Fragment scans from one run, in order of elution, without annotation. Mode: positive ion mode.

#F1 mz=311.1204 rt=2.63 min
95.0843 49
134.9438 51
152.0353 60
162.9577 54
165.9543 34
167.1976 39
170.0459 49
170.9920 14
188.0551 93
189.0663 31
193.0777 43
198.0152 35
198.0464 100
199.0416 47
216.0495 89
258.8672 41
266.0416 34

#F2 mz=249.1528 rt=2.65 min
72.0529 10
96.0788 11
121.0549 8
124.9421 8
128.9156 10
129.0513 5
130.0652 9
136.0713 100
137.0745 12
147.0639 7
152.0387 5
154.0815 8
158.0578 12
160.0667 5
177.0971 9
190.0888 8
205.9041 6

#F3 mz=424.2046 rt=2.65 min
87.8969 34
135.0179 29
152.0425 23
170.0502 21
183.9780 16
188.0542 27
189.0529 30
198.0419 100
199.0458 22
202.7885 22
216.0504 59
217.0511 17
234.0696 38
235.0768 26
242.9138 22
265.1175 16
280.8451 19
291.0869 7
311.1303 11
312.1070 15
313.1909 18
328.8958 19
340.8679 31
399.3230 19

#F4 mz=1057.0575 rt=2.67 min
59.0647 19
136.0739 64
136.9397 18
465.8837 12
472.3935 17
473.7701 16
558.7845 10
583.8022 15
584.7500 14
740.7899 19
751.0150 14
751.1731 26
783.1297 17
785.6438 13
808.5368 12
814.9392 14
816.0646 10
817.7087 25
921.9650 18
931.8424 12
943.9868 100
944.0994 19
945.0120 31
946.0004 13
946.7327 10
949.3986 13
993.9496 10
1039.9648 11

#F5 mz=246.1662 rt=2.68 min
73.9970 34
95.0631 36
107.0780 26
118.0625 26
120.0576 100
130.0662 28
134.0137 19
136.0709 79
136.8442 5
138.1279 22
145.0478 34
147.1070 25
158.0617 27
160.0793 38
162.0775 26
171.9226 36
176.9302 30
194.9076 22
197.0056 18
203.0182 26

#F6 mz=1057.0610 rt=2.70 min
90.0388 7
127.8420 11
129.8282 7
134.9623 6
136.0743 27
137.0786 12
271.1041 9
296.0006 7
409.8718 6
412.8672 7
518.8176 8
585.2211 8
594.0657 10
667.2009 16
719.0646 6
741.7156 8
764.3438 8
783.0174 6
851.6740 6
856.0651 8
865.8299 8
943.9868 100
944.9869 14
945.0440 16
945.9295 9
950.2379 7
970.6242 6
977.9490 7

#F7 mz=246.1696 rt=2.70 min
95.0611 62
95.0862 42
96.0670 34
120.0502 28
128.8884 30
141.8153 31
142.9339 28
145.0476 30
147.1117 11
158.0549 100
158.9303 33
174.0507 23
175.0579 33
180.9049 32
188.0442 11
228.9615 27

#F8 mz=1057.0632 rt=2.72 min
62.0807 20
136.0733 100
137.0794 17
154.0823 27
158.9654 12
270.2592 20
366.9275 16
405.0265 14
520.7416 20
541.8909 14
589.7704 15
658.9952 17
685.3010 19
714.9235 14
719.3208 11
804.9517 16
863.7286 13
903.0188 14
943.6964 18
943.9898 88
944.0939 33
944.2040 18
944.3202 13
944.9014 13
944.9442 15
945.0062 31
947.0072 14
1039.9636 17

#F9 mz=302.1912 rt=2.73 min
81.9258 17
102.0902 100
102.1173 34
103.0952 28
109.0934 29
110.0956 35
117.0696 38
121.0986 12
123.1140 98
124.1202 68
128.1100 44
138.8890 13
200.9191 28
224.0876 27
246.1411 18

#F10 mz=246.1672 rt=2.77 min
57.0552 7
62.9951 35
71.8958 22
93.0439 32
95.0598 100
99.0573 31
102.0903 31
120.0558 30
130.0649 45
134.9777 30
136.0723 32
138.0600 39
145.0526 35
146.0563 81
152.9530 28
156.1002 36
158.0577 98
159.0308 8
162.0673 30
162.0876 13
174.0562 10
175.0620 34
184.9700 31
240.9324 41

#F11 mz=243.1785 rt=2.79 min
95.0589 39
101.0202 48
102.0924 100
106.9647 39
120.0572 46
120.0630 53
121.8599 10
123.1178 32
145.0451 60
147.9894 21
164.8831 5
174.9001 55
192.9424 32
202.1115 55

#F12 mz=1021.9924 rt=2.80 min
119.8861 24
132.9857 40
385.8673 43
403.9700 45
507.9585 14
512.9275 42
516.6577 29
566.0015 37
566.0536 24
704.6262 33
818.9041 18
839.0358 5
842.9435 24
875.1149 5
877.6722 25
943.9934 100
944.9572 22
944.9984 55
952.5042 32
955.4366 30
994.6460 29

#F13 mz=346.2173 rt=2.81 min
72.9851 54
101.0241 39
102.0900 100
123.1142 57
163.0568 51
164.8945 28
184.1721 39
184.8670 57
205.0165 37
223.1559 43
259.9796 41
294.8306 58

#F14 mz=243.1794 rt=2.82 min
95.0621 32
95.0804 40
102.0897 56
103.0992 42
114.0378 42
123.1132 37
128.1077 41
129.1076 55
145.0469 100
145.9094 36
152.9873 37
199.0135 39
202.1114 25
229.1211 22

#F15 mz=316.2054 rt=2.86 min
98.9900 21
99.0404 23
101.9968 21
102.0894 21
105.0487 22
107.0430 21
113.0666 15
115.0397 22
116.1105 40
119.0802 24
126.0101 24
152.0362 20
154.0187 25
159.0624 80
160.0733 27
187.0658 19
197.0727 21
206.8419 18
214.1710 26
216.1210 100
216.1484 22
225.0901 20
238.2767 21
242.0336 15
242.0584 31
251.1537 16
260.0640 57
316.2017 18

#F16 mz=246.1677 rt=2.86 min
71.9516 24
95.0608 64
103.0529 46
116.9298 42
118.0690 26
119.0768 64
120.0257 34
120.0519 91
121.0600 40
136.0746 34
145.0509 56
146.0588 39
147.0684 25
152.9432 26
156.0878 24
158.0606 90
159.0359 23
159.0736 33
160.0768 38
166.9226 37
170.1110 32
175.0638 100
186.9325 29
187.0713 29
190.0837 49
190.9597 30
202.0919 32
208.9283 28

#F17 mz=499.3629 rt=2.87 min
95.0107 32
116.1042 100
117.1128 20
142.1212 30
179.0999 48
184.1723 38
185.1732 28
202.1018 31
206.0241 36
211.9658 28
264.8592 12
271.1077 17
302.1911 35
374.0307 23
394.4142 28
399.2793 22
400.2822 17
416.7878 28
424.3022 20
434.8422 21
457.9868 18

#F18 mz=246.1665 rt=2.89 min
67.8909 17
84.0984 25
95.0585 37
103.0448 17
118.0625 18
119.0681 20
120.0561 97
120.8689 17
121.0663 19
123.0428 14
126.1554 16
128.0628 21
128.1079 21
130.0636 100
131.0168 27
145.0487 60
146.0565 23
147.0711 54
153.0835 16
158.0557 79
159.0711 22
162.0775 20
175.0616 16
190.0875 24
195.9455 16
212.9116 21
213.1062 16
216.9179 15

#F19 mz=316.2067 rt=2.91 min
57.9381 7
99.0434 20
102.0914 7
114.0125 11
115.0357 10
116.0122 8
116.1069 100
117.1139 15
123.1144 16
123.1399 8
124.1241 8
126.0101 7
128.1011 8
141.0225 7
142.1200 17
154.0153 12
154.0652 7
156.1425 7
163.1104 8
170.1136 9
185.1786 12
197.0839 9
205.0510 7
216.1237 7
217.1290 7
260.0577 10
286.0727 8
300.0832 8

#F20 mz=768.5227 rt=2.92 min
102.0917 35
171.0052 26
184.1696 29
202.1089 37
203.1061 25
283.0107 28
285.1847 40
324.2165 18
334.9407 27
377.9132 22
385.2578 12
386.2702 9
400.8479 18
432.0369 9
442.9274 19
443.8033 27
445.0201 26
469.5340 24
476.7121 18
489.3893 30
521.0966 24
534.7612 24
545.2931 22
579.6833 13
657.9133 31
768.5336 100

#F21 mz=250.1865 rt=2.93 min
62.0429 10
91.0711 10
102.0900 43
103.0527 11
103.8910 11
111.0228 14
111.0458 10
116.1081 15
118.0656 11
119.0665 9
120.0517 22
123.1148 28
129.0579 10
130.0642 33
143.9518 11
145.0466 21
146.0641 16
147.0671 23
152.1489 11
158.0593 100
159.0606 11
160.0262 10
171.0968 20
175.0616 40
176.0680 9
185.1621 11
190.0857 33
191.0861 14

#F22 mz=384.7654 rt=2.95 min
97.0978 19
102.0510 22
102.0907 100
123.1190 37
123.1442 8
128.1066 22
129.1054 15
142.9815 17
145.0524 46
162.1381 15
202.1069 22
202.2331 7
203.1200 24
237.2360 20
267.8660 13
271.1073 15
272.1176 13
284.1798 20
285.1641 17
302.2104 22
321.2125 20
324.1981 13
324.2267 13
324.8471 8
325.1018 5
336.8773 18
343.2012 14
366.8741 9

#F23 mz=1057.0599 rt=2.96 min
136.0749 50
141.1120 44
159.9606 7
250.9292 17
314.2126 31
335.1294 33
388.2787 30
486.0255 30
564.7700 15
649.4338 8
732.9916 24
765.6697 22
792.5471 24
853.5968 31
943.9829 100
944.0900 43
944.1724 25
944.9720 50
946.0020 33
1000.7612 48
1009.2986 5
1039.9369 28
1053.8409 14
1054.6681 31

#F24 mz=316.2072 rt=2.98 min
93.9368 7
95.0864 14
99.0393 7
101.0581 6
102.0906 100
103.0942 17
105.0444 8
108.0563 6
114.9152 7
115.0392 32
116.1046 7
119.0831 6
123.1153 42
124.1171 10
127.0173 7
128.1041 30
128.1437 6
129.1083 8
133.0498 7
167.0381 7
171.1012 6
174.8393 8
184.1694 7
202.1091 9
203.1058 10
260.0598 7
260.8918 9
316.2094 10

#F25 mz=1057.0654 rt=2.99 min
136.0724 28
137.0793 26
269.0889 22
303.0725 16
347.0244 35
384.4683 10
426.8765 41
486.9302 28
520.9503 17
642.4835 22
644.8367 19
673.0178 16
705.9362 9
711.7548 27
727.7904 22
761.8472 25
782.9112 13
872.0018 29
896.1650 14
943.9885 100
944.9193 12
944.9963 19
945.0906 25
945.9964 19
946.9517 22
947.0313 32
953.7810 11
957.6268 22

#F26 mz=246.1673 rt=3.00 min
73.9114 10
91.0560 12
93.0458 11
95.0636 47
103.0533 12
120.0556 100
129.8574 11
130.0647 20
131.0493 10
131.9137 11
133.1166 11
135.0630 11
144.8321 11
145.0094 12
145.0491 31
146.0515 11
146.9718 9
152.0460 10
158.0284 11
158.0590 60
161.0629 9
162.0839 10
174.0506 9
175.0605 17
190.0873 37
208.9339 12
215.0485 9
216.9324 9

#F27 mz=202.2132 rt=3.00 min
48.9114 19
105.0323 23
123.1115 17
131.0076 17
163.0163 19
166.9508 19
174.0876 14
199.9949 15
202.2166 100

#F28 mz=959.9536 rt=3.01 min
107.9663 100
410.8640 35
415.9631 58
438.7564 23
459.4829 67
464.5140 15
500.1027 26
525.6520 5
573.9847 40
593.7703 61
596.6401 53
617.6646 25
625.9432 22
669.6458 36
680.9680 43
685.4056 32
686.0103 48
710.6887 46
713.4026 22
786.9494 14
787.6364 25

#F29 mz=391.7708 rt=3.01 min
76.9660 36
95.0863 25
102.0931 36
116.1072 27
117.1063 24
123.1098 52
128.1033 22
143.1340 34
145.0453 24
149.0203 33
150.0303 11
164.9866 22
166.9817 24
167.0048 33
168.9913 19
198.0518 24
201.9843 19
202.1042 100
204.1768 7
204.7717 10
213.9874 34
228.1282 9
242.1233 23
284.1971 23
309.1487 31
316.2168 31
317.0491 29
324.2163 21

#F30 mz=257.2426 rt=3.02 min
94.0295 41
102.0933 49
105.0670 49
116.1057 100
117.1063 56
118.1122 44
123.1143 54
135.1173 35
139.0721 32
145.0451 51
179.2170 40
198.1320 50
199.1317 35
200.9249 51
214.9727 16

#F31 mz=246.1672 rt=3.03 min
53.9021 9
79.8974 10
93.0420 8
95.0568 20
96.0632 8
99.1088 10
100.1100 9
116.1115 12
116.8394 11
118.0624 10
120.0551 100
121.0587 16
130.0670 29
134.8260 10
136.0537 10
144.8584 11
145.0513 64
146.0587 11
146.0920 8
147.0611 9
157.1064 12
158.0591 82
162.9375 8
175.0628 19
180.9050 8
189.0611 11
190.0856 24
202.1314 8

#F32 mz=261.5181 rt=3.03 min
46.9397 21
51.0133 18
91.0579 21
94.0006 19
98.0535 27
99.0394 18
101.0282 23
102.0913 100
104.0494 23
116.1054 41
117.0955 20
121.1021 21
123.1147 51
128.1078 30
132.0577 19
133.0569 20
134.9416 22
142.1213 20
145.0504 28
145.0813 21
164.9049 28
165.2092 32
169.1052 19
174.0535 24
185.8617 23
202.1068 70
204.0774 25
245.1493 21

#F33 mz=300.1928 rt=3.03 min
88.8943 15
98.1027 14
99.0405 16
102.0900 18
109.0976 14
110.0895 16
113.0813 19
115.0384 19
115.1245 12
116.0447 13
116.1026 22
123.1163 67
126.0553 12
128.1056 14
142.9364 13
143.0920 20
145.0487 29
146.0443 14
159.0626 52
193.1352 21
202.1038 100
203.1078 13
204.1156 13
216.1240 43
227.1378 22
271.1618 15
277.0785 13
281.1152 16

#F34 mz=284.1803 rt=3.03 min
92.0559 26
95.0592 23
98.9167 30
99.0431 28
101.0242 40
102.0953 25
103.0953 33
107.9076 31
115.0626 28
123.1160 35
135.0642 38
143.0911 47
145.0484 100
150.0718 24
154.9905 33
173.0335 26
180.9211 28
184.1048 22
188.0880 34
196.9385 33
202.1002 53
204.1082 26
222.1227 26
226.0975 29
228.1342 53
234.9486 38
240.9633 31
241.0498 27

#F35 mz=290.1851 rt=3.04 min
75.0141 25
96.0807 23
99.0454 28
101.0230 59
101.9526 28
102.0905 45
123.1149 42
129.0105 23
140.1375 18
143.0959 27
145.0503 100
146.0539 17
156.1052 26
161.9102 17
163.1714 26
171.0806 25
180.9720 19
184.1021 37
184.1804 24
185.0756 18
193.1415 30
193.8863 17
202.1040 28
203.1089 24
209.1152 17
228.1261 30
248.9692 19
284.1804 23

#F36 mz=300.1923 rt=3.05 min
85.0795 19
91.0407 20
93.0527 22
99.0426 21
101.0180 18
103.0971 18
123.1161 60
126.0277 22
128.1121 22
135.8376 18
143.0956 55
144.0586 20
145.0510 100
147.0560 20
159.0551 19
184.0937 21
199.9439 18
200.1382 25
202.0434 19
202.1037 56
216.1221 28
216.2086 18
222.1075 18
227.1399 26
242.9071 20
245.1500 30
252.9258 18
271.1661 19

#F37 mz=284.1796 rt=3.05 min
65.0591 10
97.0997 10
98.0525 10
99.0460 26
100.0481 11
101.0222 12
102.0904 38
103.0931 15
105.0709 10
121.0996 11
123.1154 29
124.1245 12
126.0530 28
128.1044 10
129.0691 11
143.0910 13
144.0663 11
145.0473 68
146.0571 11
160.9161 11
162.0699 12
188.0932 11
198.9545 14
202.1061 100
208.0829 14
227.1459 12
228.1236 42
249.0190 15

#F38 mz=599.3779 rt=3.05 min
116.1045 43
145.0499 34
159.0640 34
179.9903 33
184.1741 36
202.1056 100
202.1262 34
202.1366 49
217.1227 35
233.0149 27
271.1497 27
283.0302 31
286.1822 38
298.1873 39
298.2103 53
302.1964 40
313.2467 43
415.7149 27
434.8704 31
436.8109 38
478.8821 30
485.2856 31
501.3045 27
524.3310 30
536.2749 29
566.5074 35
567.3510 52
599.3862 57

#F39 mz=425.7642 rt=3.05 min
101.0260 25
122.0994 22
123.1167 72
126.0479 25
143.0902 41
144.0926 32
145.0494 54
166.1554 22
184.1288 31
202.1069 100
203.1114 40
221.9948 21
225.1823 30
227.1392 24
228.1211 23
243.1367 24
245.1384 40
246.1472 22
253.1158 25
265.1267 25
285.1781 88
285.2109 23
297.6842 25
298.1754 25
301.0349 22
341.2532 21
367.2503 24
386.1013 21

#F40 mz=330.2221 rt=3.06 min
51.0118 32
96.0845 14
102.0911 9
116.1104 100
123.1154 20
158.8800 22
197.1338 25
244.9526 10
248.9154 26
302.2102 25

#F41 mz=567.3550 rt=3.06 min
101.0240 12
123.1154 12
124.1231 13
145.0476 23
187.1145 11
202.1053 100
203.1130 13
206.8931 9
222.0778 10
228.1206 14
229.1270 10
249.0850 10
284.1863 10
285.1807 11
324.2221 20
327.0173 9
391.7773 11
446.8728 10
485.2773 18
485.3458 15
486.2730 9
486.3030 20
488.4597 10
492.7802 10
508.7923 13
517.0325 12
519.9240 10
567.3570 35

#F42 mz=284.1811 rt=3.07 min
63.0250 14
87.9022 12
93.0687 12
95.0861 20
98.0572 11
99.0428 90
99.8848 12
101.0212 36
102.0906 36
107.0880 12
108.0935 11
121.0984 16
123.0841 11
123.1151 58
124.1089 11
137.0582 12
143.0979 15
145.0506 100
146.0519 24
147.0487 11
157.0013 15
162.0745 11
182.9368 10
184.0909 10
202.1046 70
203.1074 20
227.1404 15
228.1107 10

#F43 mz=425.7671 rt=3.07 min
101.0219 11
102.0669 11
123.1176 42
126.0522 12
138.8184 12
143.0959 27
145.0497 49
156.1048 17
161.8693 10
162.0743 19
166.1553 11
184.1297 13
185.1402 21
202.1069 100
203.1095 23
230.9956 11
243.1459 13
245.1495 16
271.1003 11
284.1718 14
285.1764 37
302.1823 22
304.2039 11
324.2143 19
327.2275 15
345.2244 12
350.2437 12
385.7377 11

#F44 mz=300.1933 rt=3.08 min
83.1118 25
99.0441 28
102.0922 35
103.8523 30
115.0367 36
116.1071 28
123.0777 44
123.1152 100
128.1120 41
145.0504 31
146.0583 33
156.0973 26
159.0586 28
160.9143 26
185.0860 33
185.9264 35
193.1465 45
195.0961 28
202.1068 55
216.1322 34
217.1283 38
224.1260 35
242.8790 35
271.1626 28
274.9185 25
276.0781 25
281.1379 36
284.1294 25

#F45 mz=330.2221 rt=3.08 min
98.9263 28
116.1073 89
118.1422 27
121.0984 28
123.1119 100
144.1546 40
155.1364 58
200.0001 49
214.1267 43
230.0497 56
246.1270 41
248.9937 64
270.9234 40
274.1534 13
298.0034 29

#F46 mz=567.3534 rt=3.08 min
123.1153 38
145.0455 32
152.9452 45
162.0998 33
166.1567 30
174.8839 49
202.1051 100
203.1014 44
204.0939 34
208.9593 44
223.1467 33
249.0346 33
250.9101 31
271.1135 31
282.0063 46
284.1764 38
285.0864 41
295.2131 39
313.8527 55
324.2178 34
403.9250 36
421.7302 56
466.1402 40
483.2648 35
485.1963 35
485.2664 33
486.2947 48
508.8009 36

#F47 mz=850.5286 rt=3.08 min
66.0275 47
102.0890 36
110.0934 33
145.8131 36
166.1543 36
202.1057 100
205.9863 33
227.1367 33
259.0626 30
284.1844 39
285.1670 33
286.1729 51
311.1890 31
329.7835 30
341.2235 35
360.8936 30
419.0042 31
449.3415 38
457.8365 31
485.3112 44
537.0267 36
675.9841 36
752.6556 30
768.4463 44
769.4766 53
808.0007 62
808.9991 34
850.5356 56

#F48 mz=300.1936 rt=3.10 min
67.9974 9
98.9997 7
99.0448 32
101.0222 13
102.0896 100
103.0941 14
115.9887 7
123.0889 8
123.1162 48
126.0547 8
128.1053 8
128.1079 8
129.1008 8
141.1050 7
143.0898 11
145.0477 33
146.0596 8
159.0645 31
179.1501 8
184.1708 7
189.0990 7
202.1053 47
203.1147 9
215.0570 7
216.1224 37
228.1200 10
242.1353 12
246.1353 8

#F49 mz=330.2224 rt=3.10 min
103.0446 20
110.0914 24
113.9570 23
116.1054 100
123.1164 26
124.1179 25
138.0083 21
144.8893 9
145.0475 27
165.1091 19
191.0694 16
198.1944 22
214.9169 26
215.0336 8
292.2523 3
296.1716 16
323.0879 19

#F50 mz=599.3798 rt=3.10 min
93.0380 17
102.0906 51
110.0935 25
115.0411 26
128.1051 24
145.0489 26
159.0561 22
159.9078 27
174.0427 15
202.1028 21
216.1206 100
223.8194 20
248.9562 16
272.9323 17
283.0034 20
294.9706 21
296.8331 24
298.1955 23
321.9833 20
360.3874 19
373.7259 16
385.2737 53
386.2755 21
387.7539 20
410.9319 19
417.2463 15
424.9166 17
567.3794 18

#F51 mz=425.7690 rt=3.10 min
79.0172 21
101.0220 25
103.8584 22
123.1154 45
126.0523 24
131.0485 28
143.0915 50
145.0516 78
146.0561 22
149.9497 26
156.0956 35
184.1365 44
185.1349 29
202.1043 100
203.1149 25
214.0104 23
227.1377 32
232.0891 28
236.0050 26
243.1429 28
245.1496 34
251.0743 28
253.0113 22
268.1558 22
284.1945 34
285.1873 25
296.9291 27
367.2628 57

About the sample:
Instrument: maXis
Dose: 10 µM
Run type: standard
Extract: methanol
Title: NIH Pharmacologically Active Library
Accession: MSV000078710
